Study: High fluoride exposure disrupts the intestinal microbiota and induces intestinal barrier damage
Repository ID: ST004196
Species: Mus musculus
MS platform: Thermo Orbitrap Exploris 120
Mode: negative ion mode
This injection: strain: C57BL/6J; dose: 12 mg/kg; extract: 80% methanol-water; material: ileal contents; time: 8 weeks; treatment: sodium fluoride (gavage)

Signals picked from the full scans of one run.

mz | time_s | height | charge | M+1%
163.0396 | 60 | 9.9e5 | 1 | 9
776.1980 | 60 | 9.6e5 | 1 | 53
512.0181 | 60 | 6.8e5 | - | -
217.0825 | 60 | 6.1e5 | - | -
359.1238 | 60 | 4.9e5 | - | -
373.1354 | 61 | 1.3e6 | 1 | 16
221.0662 | 61 | 4.7e5 | - | -
452.0385 | 61 | 4.0e5 | - | -
196.0611 | 61 | 3.9e5 | - | -
278.0429 | 61 | 3.7e5 | - | -
231.1345 | 61 | 1.9e6 | 1 | 10
287.0700 | 61 | 9.2e5 | - | -
300.0152 | 61 | 6.1e5 | - | -
98.9557 | 61 | 1.1e6 | - | -
203.1032 | 61 | 7.2e5 | 1 | 11
315.9794 | 61 | 3.9e5 | - | -
264.0543 | 62 | 5.1e5 | - | -
258.1454 | 62 | 4.5e5 | - | -
189.0400 | 62 | 1.8e6 | 1 | 8
360.0704 | 62 | 1.5e6 | 1 | 11
312.1081 | 62 | 4.6e5 | - | -
428.0429 | 62 | 2.2e6 | 1 | 20
325.9961 | 62 | 1.4e6 | 1 | 13
257.0773 | 62 | 1.3e6 | 1 | 10
374.1556 | 62 | 5.6e5 | - | -
309.1087 | 63 | 1.4e6 | 1 | 17
117.0190 | 63 | 1.1e6 | - | -
190.9280 | 63 | 7.5e5 | - | -
235.9256 | 63 | 5.0e5 | - | -
282.0839 | 63 | 4.1e5 | - | -
331.9524 | 63 | 3.9e5 | - | -
332.1092 | 63 | 3.9e5 | - | -
297.0212 | 63 | 3.8e5 | - | -
267.0730 | 63 | 6.1e5 | - | -
474.1023 | 63 | 4.6e5 | - | -
317.0983 | 63 | 2.1e6 | 1 | 13
87.0086 | 63 | 1.9e6 | - | -
260.0229 | 63 | 1.8e6 | 1 | 13
194.9270 | 63 | 7.3e5 | - | -
219.0770 | 63 | 7.3e5 | 1 | 18
534.2409 | 63 | 4.9e5 | 1 | 25
244.1297 | 63 | 4.6e5 | - | -
376.1349 | 63 | 2.6e6 | 1 | 15
411.0850 | 63 | 1.8e6 | 1 | 16
491.1176 | 63 | 1.0e6 | 1 | 20
255.9950 | 63 | 8.1e5 | - | -
352.0810 | 63 | 7.0e5 | - | -
187.1083 | 63 | 6.3e5 | - | -
388.1351 | 63 | 5.5e5 | - | -
286.0496 | 63 | 5.0e5 | - | -
393.0962 | 63 | 4.9e5 | - | -
258.1817 | 63 | 4.1e5 | - | -
395.0942 | 63 | 4.0e5 | - | -
415.1821 | 63 | 3.9e5 | - | -
222.0440 | 63 | 3.8e5 | - | -
356.1088 | 64 | 3.0e6 | 1 | 16
514.0987 | 64 | 1.1e6 | 1 | 23
184.0611 | 64 | 9.5e5 | - | -
292.1030 | 64 | 7.4e5 | - | -
274.1402 | 64 | 7.2e5 | - | -
341.0108 | 64 | 7.0e5 | - | -
71.0137 | 64 | 6.4e5 | - | -
374.1193 | 64 | 4.8e5 | - | -
173.0135 | 64 | 4.4e5 | - | -
383.9912 | 64 | 4.3e5 | - | -
358.1608 | 64 | 2.1e6 | 1 | 15
286.0245 | 64 | 1.8e6 | 1 | 7
401.1667 | 64 | 1.3e6 | 1 | 15
231.1345 | 64 | 1.3e6 | - | -
248.0227 | 64 | 6.9e5 | - | -
232.0821 | 64 | 6.3e5 | - | -
317.0620 | 64 | 5.8e5 | - | -
433.1929 | 64 | 5.5e5 | - | -
459.2087 | 64 | 5.0e5 | - | -
289.1037 | 64 | 4.2e5 | - | -
147.0296 | 64 | 4.0e5 | - | -
494.1630 | 64 | 3.1e6 | 1 | 25
173.0927 | 64 | 1.7e6 | - | -
99.0085 | 64 | 7.2e5 | - | -
445.1930 | 64 | 7.1e5 | - | -
294.0646 | 64 | 6.5e5 | - | -
205.0712 | 64 | 6.3e5 | - | -
405.1617 | 64 | 5.8e5 | - | -
447.1624 | 65 | 2.5e6 | 1 | 19
217.1189 | 65 | 1.5e6 | 1 | 11
334.0760 | 65 | 1.1e6 | - | -
497.1075 | 65 | 1.0e6 | 1 | 21
218.0665 | 65 | 1.0e6 | - | -
582.1968 | 65 | 8.6e5 | 1 | 33
553.1210 | 65 | 5.8e5 | 1 | 24
200.0560 | 65 | 5.2e5 | - | -
440.1880 | 65 | 4.6e5 | - | -
312.0942 | 65 | 3.0e6 | 1 | 10
569.1618 | 65 | 2.5e6 | 1 | 23
384.1151 | 65 | 2.3e6 | 1 | 15
382.0994 | 65 | 1.8e6 | 1 | 15
73.0294 | 65 | 1.7e6 | - | -
631.1525 | 65 | 1.6e6 | 1 | 28
254.0698 | 65 | 1.6e6 | 1 | 14
800.2810 | 65 | 1.2e6 | 1 | 46
329.0844 | 65 | 9.8e5 | - | -
395.1310 | 65 | 5.3e5 | - | -
434.1168 | 65 | 9.1e5 | 1 | 25
246.0614 | 65 | 4.2e5 | - | -
391.1030 | 65 | 4.0e5 | - | -
88.0402 | 66 | 1.3e6 | - | -
370.1357 | 66 | 1.1e6 | - | -
331.1140 | 66 | 6.5e5 | - | -
361.0692 | 66 | 4.2e5 | - | -
785.2709 | 66 | 3.9e5 | - | -
382.1356 | 66 | 1.7e6 | 1 | 14
190.0716 | 66 | 5.6e5 | - | -
554.1506 | 66 | 4.5e5 | - | -
616.1422 | 66 | 3.8e5 | - | -
231.0981 | 66 | 1.1e6 | - | -
298.1053 | 66 | 5.2e5 | - | -
325.1243 | 66 | 3.9e5 | - | -
770.2592 | 66 | 3.9e5 | - | -
259.1293 | 67 | 3.2e6 | 1 | 13
316.1143 | 67 | 2.8e6 | 1 | 17
503.1633 | 67 | 2.2e6 | 1 | 20
346.1245 | 67 | 9.7e5 | 1 | 19
567.1860 | 67 | 7.3e5 | 1 | 30
482.0967 | 67 | 6.1e5 | 1 | 21
314.0735 | 67 | 5.9e5 | - | -
288.1194 | 67 | 4.5e5 | - | -
215.0727 | 67 | 4.0e5 | - | -
112.9370 | 67 | 2.9e6 | - | -
349.0444 | 67 | 1.3e6 | 1 | 19
205.0648 | 67 | 1.0e6 | - | -
358.1608 | 67 | 7.0e5 | - | -
319.0654 | 67 | 6.8e5 | - | -
252.0750 | 67 | 6.3e5 | - | -
202.1081 | 67 | 3.8e5 | - | -
491.1925 | 67 | 2.2e6 | 1 | 24
308.0804 | 67 | 6.6e5 | 1 | 18
261.1815 | 67 | 4.4e5 | - | -
369.1138 | 67 | 4.4e5 | - | -
576.2815 | 68 | 1.5e6 | 1 | 27
351.0767 | 68 | 8.4e5 | - | -
274.0217 | 68 | 5.5e5 | 1 | 26
263.0769 | 68 | 4.6e5 | - | -
445.1869 | 68 | 3.8e5 | - | -
412.0596 | 68 | 1.3e6 | 1 | 28
219.0806 | 68 | 4.3e5 | - | -
230.1141 | 68 | 2.5e6 | 1 | 13
265.9882 | 68 | 2.4e6 | 1 | 9
235.0718 | 68 | 1.5e6 | 1 | 12
284.0249 | 68 | 6.8e5 | - | -
360.0974 | 68 | 6.8e5 | - | -
335.0481 | 68 | 4.0e5 | - | -
255.9595 | 69 | 9.1e5 | 1 | 12
125.0354 | 69 | 2.8e6 | 1 | 5
275.0698 | 69 | 4.0e5 | - | -
88.9878 | 69 | 1.8e6 | - | -
75.0086 | 69 | 1.6e6 | - | -
213.0261 | 69 | 1.3e6 | 1 | 8
406.1034 | 69 | 1.3e6 | 1 | 18
303.0495 | 69 | 1.2e6 | 1 | 10
180.9999 | 69 | 1.1e6 | 1 | 8
249.0909 | 69 | 6.4e5 | - | -
201.1240 | 69 | 6.0e5 | - | -
420.1976 | 69 | 4.0e5 | 1 | 21
325.1068 | 69 | 3.9e5 | - | -
197.0312 | 69 | 1.3e6 | 1 | 7
241.0461 | 69 | 6.4e5 | 1 | 18
247.0752 | 69 | 4.3e5 | - | -
281.9735 | 70 | 7.9e5 | - | -
178.0730 | 70 | 5.1e5 | - | -
215.0324 | 70 | 6.4e5 | - | -
285.9691 | 70 | 2.1e6 | 1 | 9
279.9949 | 70 | 9.3e5 | - | -
259.0930 | 71 | 4.1e5 | - | -
96.9693 | 71 | 1.1e6 | - | -
181.0363 | 73 | 1.6e6 | 1 | 8
219.0770 | 73 | 1.2e6 | 1 | 16
355.0440 | 73 | 1.0e6 | 1 | 14
250.0749 | 73 | 1.0e6 | - | -
111.0197 | 74 | 1.2e6 | - | -
117.0190 | 74 | 9.5e5 | - | -
283.0679 | 74 | 5.3e5 | 1 | 14
88.9878 | 75 | 1.3e6 | - | -
88.9878 | 78 | 1.5e6 | - | -
187.1084 | 79 | 5.6e5 | 1 | 10
212.0230 | 79 | 4.5e5 | - | -
111.0198 | 80 | 9.1e5 | - | -
96.9693 | 81 | 7.5e5 | - | -
293.0539 | 81 | 1.7e6 | 1 | 13
303.0827 | 82 | 1.5e6 | 1 | 12
257.0774 | 82 | 2.5e6 | 1 | 12
111.0197 | 82 | 8.1e5 | - | -
335.0642 | 82 | 1.1e6 | - | -
88.9878 | 82 | 1.7e6 | - | -
296.0994 | 83 | 2.8e6 | 1 | 12
75.0087 | 84 | 1.3e6 | - | -
164.8357 | 84 | 5.6e5 | - | -
160.8416 | 86 | 1.7e6 | - | -
196.8844 | 86 | 7.3e5 | - | -
299.0626 | 86 | 5.2e5 | 1 | 11
111.0197 | 87 | 7.2e5 | - | -
